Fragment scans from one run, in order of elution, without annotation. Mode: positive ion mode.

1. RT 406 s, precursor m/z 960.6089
141.981   9%
210.047   9%
229.151   9%
279.095   9%
296.234   11%
339.247   11%
339.287   100%
340.295   29%
341.290   16%
459.249   9%
476.272   12%
477.270   10%
480.309   52%
481.311   9%
485.267   11%
492.237   11%
499.265   10%
503.298   9%
504.301   13%
518.315   17%
630.366   9%
853.248   9%

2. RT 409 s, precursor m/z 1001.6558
184.074   40%
459.252   9%
463.220   10%
480.306   10%
496.329   6%
502.286   14%
503.303   11%
518.260   14%
522.355   100%
523.359   28%
524.271   73%
524.361   10%
525.275   25%
526.282   6%
544.340   6%
546.337   7%
598.218   7%
849.454   6%
875.464   9%
876.443   8%
936.507   8%
998.538   6%

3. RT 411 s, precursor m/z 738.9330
164.002   14%
168.074   12%
184.072   12%
188.002   13%
189.151   11%
198.051   12%
221.131   14%
235.139   14%
265.241   12%
339.286   100%
340.288   12%
376.362   13%
442.256   11%
462.299   43%
480.306   66%
481.313   17%
482.319   15%
502.289   30%
503.287   19%
601.514   14%
611.205   13%
736.406   11%

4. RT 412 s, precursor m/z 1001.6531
104.103   5%
155.010   3%
184.073   6%
313.278   4%
327.298   3%
407.180   3%
459.245   5%
502.289   12%
505.337   5%
513.868   3%
522.355   100%
523.355   29%
524.273   22%
524.358   9%
529.166   3%
544.332   5%
546.356   3%
611.206   5%
672.247   4%
876.484   3%
997.556   6%
998.608   3%

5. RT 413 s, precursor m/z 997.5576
104.106   6%
171.113   5%
184.073   5%
216.062   6%
295.318   5%
340.289   5%
368.372   6%
475.204   7%
502.288   10%
503.299   9%
504.042   5%
522.354   100%
523.358   18%
523.427   6%
524.279   5%
525.266   5%
526.452   6%
544.341   20%
545.343   6%
810.599   5%
849.438   5%
997.555   9%

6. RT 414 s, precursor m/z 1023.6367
104.107   15%
105.108   6%
184.076   7%
358.147   4%
370.244   4%
405.064   5%
415.128   7%
439.818   5%
460.239   4%
471.407   5%
490.289   5%
498.399   4%
503.317   4%
522.346   13%
525.272   6%
544.238   7%
544.335   100%
544.448   4%
545.341   30%
545.407   5%
656.821   5%
933.485   4%

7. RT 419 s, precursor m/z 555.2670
124.940   12%
137.069   11%
155.111   10%
195.172   11%
198.975   81%
201.126   10%
222.111   11%
274.087   10%
293.967   11%
324.144   15%
340.138   9%
393.250   9%
412.379   12%
413.267   10%
414.230   12%
414.359   11%
438.223   10%
463.219   100%
464.229   16%
465.243   15%
475.208   11%
555.262   15%

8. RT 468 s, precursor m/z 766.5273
81.067   15%
113.965   16%
118.855   15%
161.132   14%
163.112   15%
184.073   100%
185.074   38%
186.079   18%
260.208   14%
341.304   23%
367.228   17%
387.120   15%
452.261   16%
454.292   21%
467.368   50%
468.380   14%
474.255   15%
577.518   24%
607.498   19%
608.498   18%
627.533   37%
713.482   16%

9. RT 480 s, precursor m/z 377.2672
86.970   22%
107.084   27%
112.116   20%
119.083   35%
121.008   19%
121.062   52%
131.005   20%
134.103   28%
163.112   23%
171.111   18%
182.083   100%
182.109   19%
183.082   22%
183.120   21%
184.078   22%
209.110   30%
269.221   20%
281.118   18%
337.204   26%
338.204   19%
362.115   22%
377.264   27%

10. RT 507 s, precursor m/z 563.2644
133.099   7%
136.111   7%
154.948   7%
177.009   8%
184.074   13%
184.130   9%
219.179   8%
223.175   9%
228.956   7%
255.122   10%
279.221   8%
316.035   8%
319.100   10%
331.265   7%
334.244   14%
342.238   8%
355.203   9%
432.209   9%
471.894   7%
554.445   8%
561.359   15%
563.267   100%

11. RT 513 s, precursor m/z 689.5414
105.108   5%
106.035   5%
111.118   5%
184.073   61%
184.105   7%
234.049   4%
247.243   4%
333.240   100%
333.287   7%
334.244   25%
335.323   5%
369.176   6%
376.315   5%
379.283   5%
397.265   5%
549.484   10%
550.493   7%
613.260   7%
614.283   4%
669.325   11%
670.345   8%
687.474   13%

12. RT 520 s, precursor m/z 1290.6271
451.272   6%
453.382   7%
523.437   5%
570.996   7%
580.569   5%
637.302   100%
637.927   5%
638.237   5%
638.306   31%
638.714   6%
639.301   24%
654.336   25%
654.465   6%
655.336   11%
657.341   5%
659.283   42%
727.612   6%
741.560   6%
811.612   6%
815.587   5%
841.506   5%
1253.589   5%

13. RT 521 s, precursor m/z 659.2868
98.984   4%
105.108   4%
133.099   3%
173.140   4%
185.126   3%
195.147   4%
215.130   3%
218.167   5%
277.176   3%
304.149   4%
333.237   3%
337.028   6%
394.097   5%
423.251   4%
462.365   4%
527.202   5%
557.427   3%
582.242   5%
583.243   15%
584.253   4%
639.312   12%
659.285   100%

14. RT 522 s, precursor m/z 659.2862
120.962   10%
124.126   9%
133.083   11%
137.134   8%
184.074   9%
239.177   13%
249.134   8%
255.068   9%
261.184   10%
328.323   9%
394.092   8%
395.085   9%
413.295   9%
521.457   15%
526.174   9%
581.260   9%
582.240   11%
583.237   12%
607.373   9%
638.312   13%
639.330   11%
659.286   100%

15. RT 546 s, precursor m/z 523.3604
95.049   25%
136.121   37%
137.096   29%
140.068   25%
162.050   30%
164.037   26%
184.079   25%
197.087   35%
211.094   28%
249.200   35%
265.267   38%
313.320   29%
380.302   30%
401.798   24%
425.405   37%
447.307   27%
480.418   30%
497.423   24%
506.361   31%
506.512   24%
520.363   42%
523.357   100%

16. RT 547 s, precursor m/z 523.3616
126.098   72%
127.105   69%
132.099   72%
145.098   89%
149.136   68%
150.099   81%
163.109   69%
173.014   78%
180.115   85%
184.065   93%
191.185   86%
213.138   86%
238.203   94%
258.278   71%
269.303   74%
385.237   100%
390.365   82%
421.307   72%
468.829   75%
479.373   86%
482.272   81%
521.380   90%

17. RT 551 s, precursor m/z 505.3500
116.105   84%
144.142   70%
149.025   68%
153.124   80%
155.800   73%
185.075   73%
203.178   72%
206.978   60%
215.049   54%
242.298   70%
254.243   64%
256.266   60%
264.972   51%
268.061   70%
284.298   100%
286.863   57%
290.941   79%
326.266   84%
377.191   69%
430.323   67%
431.212   65%
505.355   91%

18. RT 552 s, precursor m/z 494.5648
115.962   9%
130.139   8%
148.123   8%
167.155   12%
177.051   7%
184.076   9%
186.986   10%
229.094   7%
238.090   7%
242.287   10%
243.252   8%
265.192   9%
307.967   7%
345.230   9%
346.206   9%
379.229   7%
398.867   8%
408.195   12%
437.220   8%
439.851   7%
465.830   8%
494.565   100%

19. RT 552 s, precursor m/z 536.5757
88.071   11%
88.959   11%
105.069   12%
109.105   19%
111.116   12%
124.077   14%
133.086   11%
140.153   12%
148.048   11%
242.171   12%
263.241   11%
264.768   11%
281.301   14%
282.281   16%
284.300   12%
284.343   15%
299.307   20%
312.325   10%
317.150   13%
361.204   11%
427.305   11%
536.575   100%

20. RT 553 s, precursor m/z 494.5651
63.904   6%
140.064   6%
184.073   8%
194.121   6%
199.051   6%
201.073   8%
207.156   7%
225.077   6%
240.266   7%
242.245   7%
242.286   7%
266.142   6%
270.319   12%
272.903   6%
297.018   7%
309.273   8%
420.801   6%
425.266   8%
440.857   7%
460.452   6%
492.545   6%
494.566   100%

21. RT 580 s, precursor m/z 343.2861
71.079   16%
82.067   17%
86.097   16%
122.106   13%
125.000   12%
126.094   11%
146.033   11%
166.070   11%
176.147   14%
184.072   100%
185.077   10%
199.163   16%
214.221   12%
240.226   12%
245.153   13%
256.263   12%
264.268   26%
265.275   11%
283.118   13%
302.169   10%
335.297   13%
341.265   44%

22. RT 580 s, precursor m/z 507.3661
120.964   24%
124.086   20%
135.003   23%
186.193   29%
195.102   19%
229.205   21%
256.259   100%
264.154   25%
265.264   23%
282.280   21%
284.293   21%
284.330   29%
285.296   25%
307.778   24%
312.107   24%
318.198   20%
333.254   21%
400.082   21%
439.155   21%
463.353   24%
505.334   31%
507.365   91%

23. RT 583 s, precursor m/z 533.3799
95.085   9%
121.080   11%
184.073   11%
185.080   10%
195.099   38%
199.003   10%
212.190   11%
229.141   9%
251.127   9%
264.268   10%
277.159   12%
282.272   9%
284.299   24%
301.147   9%
339.282   11%
340.287   9%
395.357   9%
405.180   9%
405.284   8%
493.392   9%
531.373   12%
533.380   100%

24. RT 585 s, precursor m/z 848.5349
132.099   13%
146.983   27%
184.073   100%
268.003   14%
307.266   17%
393.253   16%
431.317   14%
440.693   14%
577.513   19%
597.475   16%
646.691   13%
648.477   14%
661.595   14%
721.484   41%
723.490   21%
780.552   53%
781.548   30%
782.559   37%
783.560   25%
807.997   22%
808.997   13%
846.530   16%

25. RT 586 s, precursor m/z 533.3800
124.095   34%
177.949   21%
195.104   21%
224.240   21%
236.971   22%
268.306   22%
278.282   20%
282.326   27%
284.075   20%
284.291   22%
313.334   22%
361.205   43%
362.187   21%
368.383   21%
402.169   23%
432.304   22%
485.336   20%
493.436   22%
495.303   100%
496.306   51%
531.564   26%
533.379   33%

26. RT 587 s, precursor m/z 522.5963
118.087   5%
132.101   6%
161.797   5%
184.070   4%
228.138   4%
262.232   4%
270.328   7%
271.320   5%
275.233   4%
299.208   4%
305.120   4%
336.157   4%
354.687   4%
362.199   5%
370.810   4%
381.328   4%
412.326   4%
420.271   4%
433.323   4%
505.502   6%
520.227   5%
522.598   100%

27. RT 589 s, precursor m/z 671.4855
104.063   11%
121.097   15%
139.120   12%
159.095   13%
177.112   14%
189.159   12%
227.158   13%
279.275   21%
283.258   12%
311.256   12%
319.224   12%
319.254   12%
335.219   12%
339.286   12%
364.271   12%
376.243   12%
405.197   12%
667.209   14%
668.622   12%
669.342   14%
669.465   48%
671.481   100%

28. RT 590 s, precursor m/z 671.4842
79.052   12%
95.086   11%
131.084   10%
189.195   10%
215.866   10%
224.130   9%
225.128   9%
283.255   10%
295.188   9%
311.262   18%
320.226   11%
335.210   11%
337.273   9%
389.239   12%
451.239   10%
521.411   10%
577.537   10%
643.395   11%
651.480   11%
668.534   10%
669.038   9%
671.479   100%

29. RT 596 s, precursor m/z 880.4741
162.914   22%
178.126   13%
184.072   51%
185.072   16%
268.000   20%
278.219   13%
283.016   19%
283.995   20%
287.190   14%
305.980   100%
306.984   23%
443.142   15%
466.212   14%
584.268   17%
603.531   13%
617.522   18%
619.232   14%
627.536   14%
806.597   15%
808.936   14%
811.595   18%
880.474   41%

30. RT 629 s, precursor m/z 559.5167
95.089   4%
137.129   6%
162.050   3%
173.978   4%
177.059   3%
184.076   4%
189.176   4%
226.113   3%
229.200   4%
265.124   4%
278.249   3%
341.308   4%
449.985   3%
467.298   4%
494.210   3%
503.337   4%
519.427   6%
525.559   3%
556.714   3%
557.442   5%
557.594   3%
559.517   100%

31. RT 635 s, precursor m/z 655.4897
46.061   15%
85.106   14%
115.077   12%
121.095   12%
154.120   13%
177.109   14%
282.285   15%
282.309   14%
283.312   17%
287.133   15%
289.154   13%
313.289   12%
362.267   16%
375.248   20%
425.319   12%
468.382   14%
560.256   13%
579.426   13%
640.615   16%
649.485   12%
652.516   19%
655.493   100%

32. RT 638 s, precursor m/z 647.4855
110.071   15%
113.128   13%
129.064   14%
134.091   16%
136.114   13%
179.147   13%
193.128   17%
227.131   25%
248.238   13%
266.276   14%
335.212   21%
350.339   16%
353.254   14%
390.228   14%
459.391   13%
507.367   18%
521.374   15%
547.387   23%
644.460   13%
644.530   17%
645.471   78%
647.485   100%

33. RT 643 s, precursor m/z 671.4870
88.047   10%
145.081   9%
150.092   9%
155.089   10%
155.119   13%
166.109   10%
191.133   12%
263.225   9%
305.162   9%
311.303   10%
319.224   15%
333.199   18%
333.317   11%
335.222   10%
341.314   11%
437.233   10%
480.392   9%
490.391   10%
534.392   12%
557.315   9%
574.403   9%
671.486   100%

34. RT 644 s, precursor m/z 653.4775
83.086   20%
109.105   14%
130.085   14%
166.096   18%
184.070   21%
227.122   16%
279.006   14%
282.280   14%
317.210   20%
324.324   17%
337.275   20%
339.298   24%
373.228   17%
391.309   16%
508.704   16%
550.559   14%
607.389   14%
643.628   15%
649.506   18%
650.500   19%
651.497   25%
653.478   100%

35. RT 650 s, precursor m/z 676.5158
124.122   31%
164.032   32%
213.120   35%
242.924   29%
257.251   34%
265.267   27%
277.222   27%
311.265   34%
313.152   31%
317.221   30%
335.208   33%
335.279   31%
341.311   36%
347.261   31%
377.203   30%
561.475   28%
585.528   33%
615.487   31%
672.501   38%
673.507   56%
674.511   100%
676.524   96%

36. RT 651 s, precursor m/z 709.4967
90.975   17%
133.088   15%
141.096   22%
161.122   14%
184.071   33%
185.077   15%
197.132   11%
216.939   12%
230.130   14%
232.128   14%
543.482   12%
567.364   13%
571.467   24%
572.458   12%
611.471   13%
615.464   13%
641.508   100%
641.672   12%
642.519   36%
643.527   27%
645.469   12%
705.530   12%

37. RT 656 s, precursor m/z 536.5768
91.053   16%
93.074   21%
137.127   18%
223.226   18%
254.245   20%
264.264   16%
268.306   31%
281.295   28%
282.280   100%
284.293   36%
285.296   15%
299.305   46%
300.312   27%
307.175   15%
336.404   17%
352.354   15%
387.245   16%
397.379   18%
405.188   17%
448.422   18%
506.275   20%
536.585   95%

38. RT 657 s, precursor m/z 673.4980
83.046   10%
104.008   14%
109.103   18%
121.097   12%
133.086   10%
137.136   13%
196.137   12%
269.208   16%
311.251   10%
333.200   15%
335.218   20%
339.335   11%
342.319   18%
389.234   10%
391.243   31%
577.534   11%
616.506   12%
669.465   11%
671.374   16%
671.483   70%
671.606   14%
673.500   100%

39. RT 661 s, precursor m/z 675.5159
144.080   7%
159.095   5%
192.132   6%
251.266   6%
335.220   15%
335.290   6%
336.209   6%
392.249   5%
565.400   9%
565.427   9%
566.412   7%
575.513   5%
588.533   5%
595.003   6%
604.433   6%
616.490   5%
617.504   6%
621.213   5%
671.375   5%
671.491   8%
673.497   31%
675.515   100%

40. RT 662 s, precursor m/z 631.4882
125.102   14%
133.088   12%
169.119   13%
176.074   13%
189.074   12%
213.045   12%
262.258   12%
270.237   13%
291.194   24%
314.285   12%
320.230   11%
343.014   15%
347.224   14%
375.259   12%
587.449   13%
588.538   14%
628.462   12%
629.474   100%
629.544   19%
629.603   21%
629.709   11%
631.492   80%

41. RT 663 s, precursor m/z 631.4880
129.947   7%
135.010   11%
148.053   9%
177.120   8%
239.143   7%
250.249   7%
291.191   10%
293.139   7%
319.221   8%
341.190   8%
347.226   9%
360.102   7%
361.272   9%
375.249   8%
503.315   8%
512.881   7%
525.951   8%
547.563   7%
615.477   7%
628.574   8%
629.477   60%
631.490   100%

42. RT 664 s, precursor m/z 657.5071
89.063   15%
96.090   11%
104.004   12%
111.114   11%
124.115   11%
137.127   11%
152.007   13%
265.170   13%
282.286   13%
290.243   13%
319.224   19%
343.161   11%
352.183   11%
355.282   11%
370.355   11%
375.251   18%
461.306   11%
519.697   11%
588.536   40%
589.527   20%
655.489   82%
657.506   100%

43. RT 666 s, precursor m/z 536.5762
249.172   12%
256.270   10%
264.155   12%
264.271   8%
270.332   8%
282.280   67%
283.280   21%
283.339   8%
284.295   20%
284.342   13%
299.305   11%
300.292   10%
335.167   8%
377.169   11%
437.213   8%
461.482   9%
470.989   10%
533.365   9%
534.351   12%
534.488   10%
534.545   10%
536.580   100%

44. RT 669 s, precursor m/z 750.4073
118.089   7%
125.100   7%
184.069   21%
187.101   9%
255.154   7%
262.268   8%
293.051   9%
313.271   7%
339.296   8%
339.354   8%
463.214   7%
478.412   10%
570.522   7%
589.566   7%
592.490   7%
606.547   14%
653.535   7%
709.381   100%
710.382   55%
711.381   67%
712.379   22%
748.544   10%

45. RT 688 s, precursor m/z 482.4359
95.086   12%
107.087   11%
109.103   10%
119.082   12%
122.099   12%
126.090   11%
147.121   12%
150.938   10%
152.965   10%
164.030   12%
175.146   12%
188.035   13%
200.197   10%
204.120   10%
241.090   13%
241.278   10%
256.263   15%
257.261   11%
283.269   12%
284.036   12%
480.522   51%
480.549   100%

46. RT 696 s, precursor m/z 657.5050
85.100   36%
113.088   40%
133.081   46%
136.088   40%
149.127   44%
167.088   32%
209.189   38%
217.918   32%
234.180   34%
255.195   34%
268.934   37%
317.206   40%
318.212   37%
319.220   33%
354.282   33%
532.999   38%
588.546   33%
597.634   37%
600.548   32%
655.493   100%
655.554   43%
655.614   33%

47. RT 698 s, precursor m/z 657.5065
139.105   9%
175.025   12%
187.147   10%
189.162   10%
205.104   11%
225.077   11%
235.990   14%
267.265   9%
291.185   11%
298.981   9%
330.026   11%
338.274   10%
376.254   9%
470.897   11%
588.535   15%
589.623   9%
597.459   11%
636.581   11%
653.931   9%
655.485   28%
655.711   9%
657.503   100%

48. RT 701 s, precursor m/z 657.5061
117.095   10%
135.121   8%
141.165   8%
143.101   8%
158.960   10%
163.000   8%
192.203   8%
212.123   8%
247.237   8%
319.224   29%
322.347   7%
339.283   14%
376.254   8%
378.231   7%
427.384   8%
569.397   7%
577.318   8%
588.537   7%
602.524   11%
654.536   8%
655.499   16%
657.505   100%

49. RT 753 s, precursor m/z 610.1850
96.012   12%
149.045   12%
221.082   35%
223.083   18%
239.095   38%
241.092   21%
267.004   12%
281.053   15%
285.011   31%
285.046   15%
286.013   23%
287.007   26%
299.061   47%
300.065   16%
331.225   12%
355.070   100%
356.077   27%
357.068   41%
400.986   28%
415.031   33%
418.995   23%
419.991   16%

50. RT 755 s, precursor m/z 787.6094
68.901   7%
87.039   5%
100.890   6%
120.962   4%
124.998   5%
146.094   5%
164.011   7%
184.074   100%
193.081   5%
194.994   5%
222.013   5%
229.134   5%
313.187   6%
327.043   5%
377.950   5%
456.168   5%
467.252   5%
560.508   5%
647.508   5%
784.468   5%
785.595   5%
787.613   17%

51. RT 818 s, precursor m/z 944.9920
185.104   30%
202.077   32%
229.151   32%
250.938   42%
263.937   37%
440.350   33%
567.140   33%
568.750   34%
583.767   30%
622.247   37%
689.850   29%
695.390   44%
752.806   29%
780.990   35%
797.812   45%
809.878   33%
823.603   36%
825.744   45%
845.748   38%
846.806   33%
872.414   32%
944.996   100%

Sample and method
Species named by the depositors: Homo sapiens
Instrument: maXis
Preparation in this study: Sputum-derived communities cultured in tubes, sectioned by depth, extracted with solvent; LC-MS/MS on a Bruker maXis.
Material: sputum culture section
Title: 3D WinCF Tubes
MassIVE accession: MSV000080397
